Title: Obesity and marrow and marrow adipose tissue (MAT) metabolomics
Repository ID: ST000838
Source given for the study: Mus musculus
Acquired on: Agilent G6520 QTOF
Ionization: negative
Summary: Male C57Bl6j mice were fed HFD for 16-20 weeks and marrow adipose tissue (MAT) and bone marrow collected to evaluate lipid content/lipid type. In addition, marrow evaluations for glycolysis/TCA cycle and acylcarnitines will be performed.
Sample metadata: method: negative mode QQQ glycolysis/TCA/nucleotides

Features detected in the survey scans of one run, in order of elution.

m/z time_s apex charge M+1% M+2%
725.354 102 4.7e2 - - -
464.261 102 4.6e2 - - -
574.309 102 4.1e2 - - -
92.928 102 3.9e2 - - -
640.318 102 3.5e2 - - -
116.071 103 8.5e2 - - -
491.258 103 8.4e2 - - -
709.348 103 7.0e2 - - -
563.287 103 6.9e2 - - -
755.369 103 6.6e2 - - -
507.256 103 6.2e2 - - -
753.374 103 6.1e2 - - -
516.286 103 5.9e2 - - -
628.302 103 5.3e2 - - -
141.018 103 5.1e2 - - -
773.373 103 5.0e2 - - -
479.238 103 4.8e2 - - -
705.343 103 4.3e2 - - -
136.932 103 3.9e2 - - -
155.866 103 3.5e2 - - -
495.230 104 7.2e2 - - -
270.898 104 5.1e2 - - -
673.333 105 8.1e2 - - -
446.231 105 6.6e2 - - -
416.268 105 4.6e2 - - -
417.199 106 6.6e2 - - -
116.911 106 6.2e2 - - -
458.221 107 5.8e2 - - -
728.357 107 3.9e2 - - -
361.184 107 3.9e2 - - -
257.930 108 7.5e2 - - -
763.339 108 6.1e2 - - -
707.326 108 6.0e2 - - -
135.894 108 5.1e2 - - -
753.386 108 4.5e2 - - -
646.304 108 3.6e2 - - -
667.309 109 8.1e2 - - -
490.277 109 7.9e2 - - -
586.269 109 6.6e2 - - -
468.224 109 6.0e2 - - -
